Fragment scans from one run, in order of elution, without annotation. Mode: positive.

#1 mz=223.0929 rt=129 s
{"peaks": [[223.095,999],[207.102,38],[203.051,45],[185.050,39],[183.086,33],[181.013,36],[177.136,37],[177.083,44],[162.107,70],[159.974,34],[146.999,39],[113.100,32],[109.089,41],[95.086,36]]}

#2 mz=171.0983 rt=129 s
{"peaks": [[171.100,999],[165.895,47],[155.102,53],[155.059,39],[153.091,85],[152.053,87],[150.016,69],[143.998,22],[141.038,49],[125.092,149],[125.060,51],[119.132,54],[107.082,107]]}

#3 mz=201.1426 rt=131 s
{"peaks": [[201.142,515],[185.123,494],[184.092,662],[183.141,852],[183.096,526],[182.089,431],[165.091,999],[115.014,620],[107.056,515],[106.073,610],[99.016,494],[96.050,442],[95.089,620],[94.071,431]]}

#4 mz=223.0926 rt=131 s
{"peaks": [[223.096,999],[215.033,72],[207.127,25],[183.150,68],[179.073,104],[177.129,79],[162.045,89]]}

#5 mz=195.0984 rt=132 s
{"peaks": [[188.959,654],[179.988,592],[179.103,555],[179.076,641],[171.093,999],[155.074,752],[151.041,925],[149.078,703],[135.023,678]]}

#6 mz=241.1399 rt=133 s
{"peaks": [[241.141,999],[239.138,145],[237.029,228],[222.145,134],[206.105,156],[201.171,129],[167.112,126],[164.986,172],[164.070,166],[163.071,239],[139.069,132],[109.069,129],[105.038,228],[101.060,148]]}

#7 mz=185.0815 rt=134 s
{"peaks": [[185.078,999],[170.056,26],[167.075,146],[154.065,67],[153.054,455],[153.031,110],[142.083,104],[138.023,78],[136.065,82],[127.081,83],[125.068,80],[125.054,149],[109.067,90],[109.034,67]]}

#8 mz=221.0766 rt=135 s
{"peaks": [[221.074,999],[205.961,28],[205.084,55],[203.089,30],[203.066,36],[202.145,37],[194.109,34],[161.078,29],[129.086,23],[110.974,38],[105.037,39],[97.062,47]]}

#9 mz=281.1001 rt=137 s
{"peaks": [[279.093,806],[275.038,566],[265.245,733],[263.085,999],[251.082,526],[223.058,519],[193.050,500],[185.070,925],[185.023,639],[169.118,833],[167.072,739],[164.151,593],[122.099,506],[95.091,559]]}

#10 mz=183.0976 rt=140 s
{"peaks": [[183.100,999],[165.092,267],[164.120,145],[164.081,114],[159.964,114],[147.069,123],[141.953,110],[141.093,101],[137.136,99],[127.077,162],[125.135,107],[124.110,61],[121.100,105],[119.071,173]]}

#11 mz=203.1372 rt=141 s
{"peaks": [[203.138,999],[201.161,39],[188.012,15],[187.099,45],[185.117,40],[169.078,39],[157.098,44],[141.089,73],[127.082,58],[124.116,60],[97.106,47],[94.069,26],[87.023,32]]}

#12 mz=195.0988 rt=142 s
{"peaks": [[195.097,999],[167.054,94],[163.066,68],[135.079,122],[107.085,71],[105.038,94],[99.044,84]]}

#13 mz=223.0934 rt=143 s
{"peaks": [[223.090,999],[218.038,130],[207.133,182],[200.974,169],[189.079,175],[182.986,110],[180.092,84],[180.072,230],[179.103,159],[165.076,182],[156.069,126],[137.061,149]]}

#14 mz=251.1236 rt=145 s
{"peaks": [[249.125,692],[235.193,307],[232.099,845],[220.777,403],[168.924,365],[165.092,999]]}

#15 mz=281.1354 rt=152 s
{"peaks": [[281.134,999],[279.121,180],[279.067,73],[265.249,165],[265.139,193],[263.242,63],[263.132,83],[263.101,74],[204.044,68],[165.088,90],[157.157,70],[140.152,60],[136.087,58],[97.059,59]]}

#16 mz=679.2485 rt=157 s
{"peaks": [[367.140,52],[366.138,253],[366.095,51],[365.132,999],[338.102,116],[337.102,680],[337.044,55]]}

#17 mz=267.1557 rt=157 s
{"peaks": [[267.155,999],[265.146,35],[251.197,24],[251.095,17],[250.106,42],[249.140,64],[249.109,141],[249.071,24],[245.019,23],[231.133,32],[231.118,24],[181.037,19],[161.134,18],[95.012,17]]}

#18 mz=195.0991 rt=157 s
{"peaks": [[195.098,999],[180.129,153],[177.129,112],[167.095,144],[135.077,153],[105.031,139],[99.050,153],[95.087,139]]}

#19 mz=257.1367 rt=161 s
{"peaks": [[257.135,999],[233.111,293],[223.136,546],[194.099,219],[182.059,316],[163.080,496],[159.115,226],[133.091,219],[117.057,250],[115.078,281],[105.038,226],[103.055,234],[95.055,211],[93.073,207]]}

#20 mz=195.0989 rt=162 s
{"peaks": [[195.096,999],[179.144,106],[179.115,93],[177.051,126],[167.067,132],[150.109,122],[148.088,100]]}

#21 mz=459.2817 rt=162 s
{"peaks": [[457.369,450],[457.188,421],[415.244,467],[301.061,374],[283.172,415],[265.137,689],[223.133,385],[192.009,462],[177.116,695],[174.123,444],[163.069,391],[133.089,999],[133.064,368],[89.058,368]]}

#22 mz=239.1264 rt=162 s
{"peaks": [[234.061,389],[211.127,250],[204.064,296],[202.105,285],[195.098,285],[175.053,354],[165.091,285],[165.067,482],[163.078,999],[153.098,273],[141.093,308],[109.099,302],[105.035,395],[95.050,418]]}

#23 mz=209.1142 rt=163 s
{"peaks": [[209.113,999],[191.114,62],[182.133,52],[153.094,39],[151.105,76],[149.097,66],[149.060,362],[149.042,94],[147.122,62],[121.097,57],[120.083,40],[105.035,155],[99.046,67],[79.054,41]]}

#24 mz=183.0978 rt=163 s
{"peaks": [[183.099,999],[167.103,57],[165.055,49],[159.967,118],[142.962,43],[137.092,43],[124.052,61],[121.100,45],[117.034,77],[96.039,18],[95.088,145]]}

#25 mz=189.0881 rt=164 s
{"peaks": [[189.086,999],[171.105,211],[165.926,179],[153.128,169],[111.077,160]]}

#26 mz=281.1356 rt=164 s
{"peaks": [[281.134,999],[279.122,103],[265.250,118],[265.135,141],[263.175,83],[247.111,135],[246.230,96],[246.154,128],[171.139,86],[163.139,145],[138.061,83],[115.074,106],[111.088,98],[93.032,79]]}

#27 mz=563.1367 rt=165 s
{"peaks": [[563.139,999],[561.152,36],[366.077,44],[365.142,32],[365.083,85],[342.018,34],[338.091,54],[337.098,181],[337.037,45],[283.161,34],[273.026,39],[249.113,50],[220.029,32],[181.050,91]]}

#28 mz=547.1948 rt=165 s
{"peaks": [[338.107,174],[337.101,999],[307.107,49],[233.077,245],[181.042,54]]}

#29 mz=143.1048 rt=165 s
{"peaks": [[143.106,999],[125.108,54],[124.084,220],[113.152,77]]}

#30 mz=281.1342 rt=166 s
{"peaks": [[281.136,999],[265.252,50],[265.085,53],[263.170,84],[247.242,49],[245.227,78],[225.116,49],[221.111,41],[208.058,53],[183.100,43],[165.092,65],[139.110,44],[125.122,60],[124.957,46]]}

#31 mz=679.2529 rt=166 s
{"peaks": [[367.137,60],[366.140,195],[365.137,999],[365.044,44],[338.107,69],[337.104,518]]}

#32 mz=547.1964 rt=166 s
{"peaks": [[368.168,43],[365.135,106],[338.101,280],[337.106,999],[309.132,42],[271.121,42],[233.081,131]]}

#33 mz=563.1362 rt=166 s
{"peaks": [[563.133,999],[365.138,194],[365.092,212],[338.117,431],[337.097,879],[321.122,374],[291.190,168],[267.097,242],[251.113,194],[250.116,209],[249.100,371],[245.050,203],[181.048,176],[105.036,209]]}

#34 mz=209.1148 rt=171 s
{"peaks": [[209.114,999],[207.057,89],[193.127,197],[191.147,145],[182.089,104],[181.087,85],[151.114,204],[149.057,447],[148.991,127],[127.073,150],[125.058,120],[113.093,91],[105.032,586],[99.043,110]]}

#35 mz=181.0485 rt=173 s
{"peaks": [[181.045,999],[176.016,15],[170.017,98],[143.108,116],[142.066,80],[140.044,59],[130.062,95],[108.080,97],[105.036,75],[95.074,77],[95.045,75],[82.000,86]]}

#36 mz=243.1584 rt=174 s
{"peaks": [[226.119,459],[225.150,508],[225.119,524],[217.064,459],[209.154,483],[209.117,475],[207.141,725],[189.113,451],[183.092,540],[137.063,435],[133.101,572],[126.098,467],[101.065,508],[99.043,999]]}

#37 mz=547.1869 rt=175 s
{"peaks": [[547.182,71],[339.105,63],[338.100,235],[337.151,60],[337.099,999],[315.081,54],[307.145,171],[306.148,55],[301.092,54],[267.162,162],[267.138,90],[246.867,61],[233.073,128],[202.141,58]]}

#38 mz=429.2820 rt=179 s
{"peaks": [[427.120,47],[406.107,44],[395.216,81],[346.079,59],[269.111,69],[268.155,112],[267.157,999],[265.137,175],[237.032,49],[233.075,68],[223.130,41],[216.121,185],[155.017,48],[104.055,44]]}

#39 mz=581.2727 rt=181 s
{"peaks": [[579.239,106],[578.221,211],[338.110,41],[337.099,139],[269.165,45],[268.154,88],[267.154,999],[265.135,119]]}

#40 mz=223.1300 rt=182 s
{"peaks": [[223.128,999],[207.143,36],[205.112,32],[193.057,46],[185.048,30],[179.072,26],[166.092,34],[165.087,49],[159.973,39],[135.123,30],[123.112,40],[111.078,39],[109.107,18],[107.083,38]]}

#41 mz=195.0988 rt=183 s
{"peaks": [[195.099,999],[179.115,47],[178.131,74],[177.151,82],[177.083,97],[177.028,69],[169.011,54],[161.019,54],[133.084,60],[109.019,79],[105.073,124],[103.054,52],[101.062,81],[95.054,71]]}

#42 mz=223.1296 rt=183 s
{"peaks": [[223.130,999],[207.140,64],[205.117,59],[189.055,39],[181.106,50],[179.102,57],[178.980,41],[177.056,38],[171.078,39],[167.085,42],[165.086,48],[135.042,60],[122.098,48],[122.054,39]]}

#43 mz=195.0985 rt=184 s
{"peaks": [[195.096,999],[177.097,72],[159.114,85],[150.117,97],[137.096,73],[135.122,45],[119.075,111],[101.063,61],[99.042,105],[95.085,51],[89.061,112]]}

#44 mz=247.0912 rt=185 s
{"peaks": [[247.093,999],[245.118,146],[243.027,121],[231.164,109],[215.020,84],[208.090,175],[193.123,75],[181.102,114],[173.116,98],[156.131,121],[133.070,100],[124.090,121],[103.031,105],[85.095,141]]}

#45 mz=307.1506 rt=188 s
{"peaks": [[307.149,999],[305.136,176],[305.108,98],[282.827,24],[282.030,24],[273.188,28],[269.113,35],[263.073,60],[247.087,26],[235.043,24],[223.126,28],[183.096,27],[173.133,24],[133.052,33]]}

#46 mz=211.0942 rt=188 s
{"peaks": [[211.094,999],[194.158,58],[165.123,81],[162.007,61],[155.045,183],[153.082,69],[150.099,62],[149.059,898],[149.012,58],[128.077,84],[106.043,91],[105.036,234],[98.980,222],[95.049,71]]}

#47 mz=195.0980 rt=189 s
{"peaks": [[179.099,584],[177.124,999],[177.063,505],[177.044,606],[176.083,438],[162.078,460],[159.120,314],[154.122,696],[137.063,730],[121.069,640],[113.068,168],[108.960,258],[89.060,584]]}

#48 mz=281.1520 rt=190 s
{"peaks": [[281.149,999],[268.103,69],[259.096,55],[213.184,66],[188.113,128],[187.108,506],[173.097,60],[161.095,177],[158.997,83],[147.082,295],[133.065,283],[123.040,55],[121.067,70],[107.049,792]]}

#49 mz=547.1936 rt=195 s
{"peaks": [[338.109,161],[337.104,999],[337.033,60],[233.080,103]]}

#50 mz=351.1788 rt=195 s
{"peaks": [[351.180,999],[349.159,200],[349.108,91],[335.226,120],[335.187,73],[327.107,60],[323.156,60],[313.090,73],[249.079,75],[235.094,56],[224.075,67],[183.098,82],[181.074,58],[113.040,68]]}

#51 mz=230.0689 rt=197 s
{"peaks": [[230.065,639],[225.057,88],[215.024,704],[212.101,412],[207.055,138],[197.014,583],[196.976,98],[179.000,277],[163.026,224],[160.994,204],[150.065,649],[149.059,511],[106.038,162],[105.034,999]]}

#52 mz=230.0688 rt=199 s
{"peaks": [[230.067,990],[215.021,680],[214.998,337],[211.095,250],[198.015,238],[197.007,229],[195.135,653],[194.133,250],[178.985,376],[160.994,232],[150.064,999],[119.087,247],[105.033,334],[89.046,268]]}

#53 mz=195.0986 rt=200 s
{"peaks": [[195.096,999],[178.825,22],[177.105,35],[167.072,50],[133.079,49],[109.061,50],[105.015,36],[101.057,44],[84.954,43]]}

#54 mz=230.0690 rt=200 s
{"peaks": [[215.014,464],[214.144,423],[213.149,370],[212.100,605],[212.078,494],[197.018,505],[195.122,999],[193.147,388],[183.092,382],[139.100,405],[109.099,376],[105.038,840],[103.079,435],[99.042,382]]}

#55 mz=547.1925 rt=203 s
{"peaks": [[338.107,210],[337.104,999],[233.076,146]]}

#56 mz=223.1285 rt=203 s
{"peaks": [[223.129,999],[219.055,288],[207.153,320],[207.116,288],[207.101,203],[206.108,214],[201.069,256],[187.108,251],[171.081,320],[169.117,278],[164.117,294],[158.070,369],[135.039,363],[119.079,326]]}

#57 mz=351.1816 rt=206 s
{"peaks": [[349.201,375],[349.191,258],[349.155,274],[333.206,321],[333.173,184],[307.143,161],[293.138,331],[293.102,250],[237.102,169],[235.093,999],[235.053,222],[222.065,167],[151.090,149],[139.063,161]]}

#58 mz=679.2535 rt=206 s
{"peaks": [[367.159,70],[366.144,221],[365.186,107],[365.134,999],[351.202,70],[339.113,89],[338.094,121],[337.105,362],[335.185,47],[275.135,47],[187.076,41]]}

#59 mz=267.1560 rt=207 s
{"peaks": [[267.154,999],[265.151,48],[249.140,162],[245.059,44],[241.119,47],[231.049,57],[196.104,62],[185.100,53],[179.106,85],[178.085,44],[171.123,43],[163.134,52],[130.161,54],[113.082,53]]}

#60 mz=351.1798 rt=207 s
{"peaks": [[351.183,999],[349.198,192],[349.175,193],[349.147,156],[349.125,132],[333.200,94],[332.227,82],[315.126,97],[294.125,74],[293.141,76],[285.071,72],[235.090,115],[184.067,75],[181.063,72]]}

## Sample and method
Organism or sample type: Homo sapiens
Acquired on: maXis
Preparation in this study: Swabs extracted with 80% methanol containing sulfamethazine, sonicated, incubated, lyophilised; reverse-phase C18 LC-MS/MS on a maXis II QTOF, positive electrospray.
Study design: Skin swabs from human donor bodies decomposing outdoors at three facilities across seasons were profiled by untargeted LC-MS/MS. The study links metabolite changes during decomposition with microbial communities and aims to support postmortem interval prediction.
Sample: material: skin swab; clinical group: deceased; treatment: decomposition of donor body outdoors; extract: 80% methanol; method: reverse phase C18, positive ESI, maXis II
Project: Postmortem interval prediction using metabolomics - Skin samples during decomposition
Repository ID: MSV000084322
